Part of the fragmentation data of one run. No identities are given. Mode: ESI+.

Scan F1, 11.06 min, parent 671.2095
minor (below 5%): 669.127 669.464
intermediate (5-30%): 667.455 668.794
dominant (above 30% of base peak): 667.791 668.125 668.460

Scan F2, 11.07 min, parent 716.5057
intermediate (5-30%): 389.252 621.420 667.792
dominant (above 30% of base peak): 453.298 482.317 713.984 714.230 714.486 714.735 714.988

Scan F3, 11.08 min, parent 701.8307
dominant (above 30% of base peak): 132.106 433.286 460.312 496.332 518.343 682.136 682.203 682.468 682.793 683.145

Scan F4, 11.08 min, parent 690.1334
intermediate (5-30%): 668.463 668.795 686.465 687.475 687.811
dominant (above 30% of base peak): 667.456 667.793 668.127 686.802 687.138

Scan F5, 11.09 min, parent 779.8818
dominant (above 30% of base peak): 525.353 667.462 667.798 716.155 716.491 716.832 730.834 731.160 731.492 731.845

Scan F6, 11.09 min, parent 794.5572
dominant (above 30% of base peak): 389.258 438.303 483.311 667.796 701.483 716.160 716.491 716.813 731.168 764.853

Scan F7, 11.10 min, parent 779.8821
dominant (above 30% of base peak): 438.290 598.397 667.794 668.127 679.463 701.815 716.496 730.831 731.170 731.505

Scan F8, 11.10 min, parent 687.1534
intermediate (5-30%): 117.095 371.242 668.802 670.945 671.446 683.817
dominant (above 30% of base peak): 667.454 667.791 668.126 668.461

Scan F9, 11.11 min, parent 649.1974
dominant (above 30% of base peak): 313.194 645.924 646.190 646.961 647.444

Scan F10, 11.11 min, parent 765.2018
intermediate (5-30%): 745.502
dominant (above 30% of base peak): 505.340 667.463 716.156 716.485 716.836 717.168 745.847 746.180 762.272

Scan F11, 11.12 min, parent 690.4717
intermediate (5-30%): 667.457 668.128 668.460 687.806 688.141 688.475
dominant (above 30% of base peak): 667.791 686.805 687.139 687.474

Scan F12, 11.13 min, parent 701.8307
dominant (above 30% of base peak): 117.094 380.249 409.271 438.287 447.292 460.295 467.313 489.326 496.336 518.344

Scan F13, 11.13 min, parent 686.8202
intermediate (5-30%): 668.452 683.450
dominant (above 30% of base peak): 409.275 438.288 447.290 496.332 667.461 667.793 668.125 683.133

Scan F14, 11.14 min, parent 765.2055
dominant (above 30% of base peak): 175.135 511.336 701.820 716.155 716.491 716.827 737.501 761.763 762.009 762.511

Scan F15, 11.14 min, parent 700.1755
dominant (above 30% of base peak): 375.238 431.784 433.279 467.309 491.318 607.404 696.714 696.968 697.134 697.472

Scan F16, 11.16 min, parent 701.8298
dominant (above 30% of base peak): 402.261 431.282 438.291 447.297 467.309 505.334 518.344 563.379 665.445 679.465

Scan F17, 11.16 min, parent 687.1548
dominant (above 30% of base peak): 117.094 438.291 447.291 467.311 496.332 667.455 667.785 668.125 679.460 685.457

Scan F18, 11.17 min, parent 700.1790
dominant (above 30% of base peak): 117.095 438.290 460.300 467.307 505.334 679.456 696.712 696.967 697.216 697.472

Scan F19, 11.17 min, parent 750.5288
intermediate (5-30%): 175.137 447.293 737.497
dominant (above 30% of base peak): 701.481 701.823 702.152 702.484 730.828 731.160 747.514

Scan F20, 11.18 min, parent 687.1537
dominant (above 30% of base peak): 389.254 438.295 447.292 467.310 496.334 505.337 525.354 621.419 667.452 679.460

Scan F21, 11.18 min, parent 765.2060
dominant (above 30% of base peak): 409.268 410.261 468.298 496.327 701.486 701.816 716.495 716.818 762.008 762.267

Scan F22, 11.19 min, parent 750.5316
dominant (above 30% of base peak): 117.096 429.289 446.289 686.803 687.137 701.479 701.812 702.148 731.158 747.244

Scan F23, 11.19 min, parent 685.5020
dominant (above 30% of base peak): 389.251 409.268 438.286 447.289 467.310 496.328 505.335 621.419 682.132 682.461

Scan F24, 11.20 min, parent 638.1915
dominant (above 30% of base peak): 158.961 635.423 636.408

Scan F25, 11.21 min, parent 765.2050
dominant (above 30% of base peak): 117.094 380.245 468.302 526.347 686.797 687.137 687.475 701.475 701.806 761.757

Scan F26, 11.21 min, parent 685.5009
dominant (above 30% of base peak): 117.095 389.254 409.271 438.288 447.296 467.313 496.334 621.417 679.463 682.467

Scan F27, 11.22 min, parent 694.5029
intermediate (5-30%): 402.258 431.285 467.308 496.337 518.343 692.720 692.964
dominant (above 30% of base peak): 691.968 692.221 692.466

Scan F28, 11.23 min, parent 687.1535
dominant (above 30% of base peak): 389.255 409.268 438.293 447.297 467.314 496.334 505.339 563.380 621.421 685.458

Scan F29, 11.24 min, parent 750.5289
dominant (above 30% of base peak): 409.260 438.290 446.286 686.815 687.139 701.484 701.817 702.151 702.485 737.510

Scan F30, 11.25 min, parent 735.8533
intermediate (5-30%): 186.130 438.287 511.339 525.353 687.802 716.157
dominant (above 30% of base peak): 686.803 687.145 687.477 716.490

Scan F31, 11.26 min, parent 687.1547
dominant (above 30% of base peak): 380.249 389.252 409.272 438.292 438.794 447.294 467.311 496.335 679.462 685.455

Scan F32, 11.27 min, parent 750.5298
dominant (above 30% of base peak): 409.269 438.292 525.351 563.379 621.429 686.813 687.145 687.474 701.817 702.150

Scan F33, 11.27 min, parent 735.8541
intermediate (5-30%): 409.273 419.265 424.279 438.290 447.296 688.138 716.485
dominant (above 30% of base peak): 686.806 687.137 687.472

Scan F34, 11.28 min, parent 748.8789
dominant (above 30% of base peak): 359.226 388.241 447.299 475.309 533.350 679.460 687.139 687.480 745.165 745.497

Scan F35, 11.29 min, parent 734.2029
intermediate (5-30%): 409.267 424.273 453.297 709.480 714.233 714.485 731.163
dominant (above 30% of base peak): 686.803 687.141 687.476

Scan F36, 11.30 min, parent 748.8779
dominant (above 30% of base peak): 388.241 446.288 475.310 496.328 504.334 533.358 562.373 701.808 745.511 745.841

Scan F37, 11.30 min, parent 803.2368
intermediate (5-30%): 686.805 800.211 800.553
dominant (above 30% of base peak): 750.179 750.514 750.851 751.178 799.221 799.551 799.876

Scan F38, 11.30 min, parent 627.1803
dominant (above 30% of base peak): 158.968 624.439 624.941

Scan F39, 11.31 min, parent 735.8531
intermediate (5-30%): 395.257 438.288 496.334 505.336 651.425
dominant (above 30% of base peak): 389.249 453.298 686.808 687.144 687.478

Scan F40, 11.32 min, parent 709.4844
intermediate (5-30%): 688.145 705.823 706.153 706.493 706.818 707.972
dominant (above 30% of base peak): 686.805 687.141 687.475 687.810

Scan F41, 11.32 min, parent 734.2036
dominant (above 30% of base peak): 117.097 409.273 424.274 447.293 453.296 467.307 686.803 687.149 687.474 687.813

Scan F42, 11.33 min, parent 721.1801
dominant (above 30% of base peak): 132.107 701.482 701.813 702.150 702.824 703.229 703.487 718.479 718.737 718.975

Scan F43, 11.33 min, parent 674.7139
dominant (above 30% of base peak): 117.094 157.126 389.256 447.302 505.335 525.359 563.376 655.440 655.703 671.183

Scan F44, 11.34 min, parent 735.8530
dominant (above 30% of base peak): 389.256 409.270 424.277 453.297 482.318 686.806 687.138 687.478 733.240 733.493

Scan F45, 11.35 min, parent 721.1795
dominant (above 30% of base peak): 438.292 467.808 679.464 701.482 701.818 702.149 703.224 703.479 718.979 719.491

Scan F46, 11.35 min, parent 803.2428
intermediate (5-30%): 687.473 750.518 750.844 751.184 784.866 800.210
dominant (above 30% of base peak): 750.180 799.208 799.547 799.887

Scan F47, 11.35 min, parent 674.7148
dominant (above 30% of base peak): 108.090 117.095 409.267 447.295 467.314 505.335 563.387 671.466

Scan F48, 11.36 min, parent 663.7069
dominant (above 30% of base peak): 468.303 644.438 660.193 660.451 660.692 661.434

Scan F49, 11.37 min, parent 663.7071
dominant (above 30% of base peak): 661.408 661.482

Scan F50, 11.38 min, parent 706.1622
intermediate (5-30%): 687.477 687.811 702.482 702.975 703.226 703.479 703.728
dominant (above 30% of base peak): 686.805 687.139 706.152

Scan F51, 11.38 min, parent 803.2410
intermediate (5-30%): 380.249 750.183 750.509 750.847 784.203 784.555
dominant (above 30% of base peak): 799.214 799.547 799.883 800.215

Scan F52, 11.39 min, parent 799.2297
dominant (above 30% of base peak): 99.085 409.271 438.293 467.310 496.333 525.352 525.856 686.807 735.506 750.515

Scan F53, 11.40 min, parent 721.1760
dominant (above 30% of base peak): 99.086 117.097 402.259 409.272 431.284 438.291 447.295 460.308 665.452 703.222

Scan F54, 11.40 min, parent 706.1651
intermediate (5-30%): 703.980 704.232
dominant (above 30% of base peak): 686.806 687.140 687.469 687.806 702.977 703.227 703.477 703.732

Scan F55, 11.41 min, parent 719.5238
dominant (above 30% of base peak): 380.247 402.258 409.268 431.287 433.283 467.314 467.811 605.408 702.975 716.501

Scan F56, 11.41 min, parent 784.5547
intermediate (5-30%): 687.483
dominant (above 30% of base peak): 410.271 706.161 720.834 721.170 735.501 735.835 736.163 736.507 765.516

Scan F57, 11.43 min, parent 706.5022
intermediate (5-30%): 389.252 621.413 703.969
dominant (above 30% of base peak): 686.808 687.137 687.475 702.974 703.226 703.480 703.727

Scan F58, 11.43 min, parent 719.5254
dominant (above 30% of base peak): 402.264 431.279 438.292 460.301 467.307 467.813 525.358 563.384 665.441 703.233

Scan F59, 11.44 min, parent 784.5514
dominant (above 30% of base peak): 226.957 409.767 720.818 721.168 735.502 735.831 736.174 736.514 737.500

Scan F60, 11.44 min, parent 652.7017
dominant (above 30% of base peak): 439.281 620.423 649.422 650.410

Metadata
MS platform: impact
Preparation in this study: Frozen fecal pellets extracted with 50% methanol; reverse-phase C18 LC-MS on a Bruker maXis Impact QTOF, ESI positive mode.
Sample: run type: pooled QC; method: LC-MS C18 positive ESI, maXis Impact
Repository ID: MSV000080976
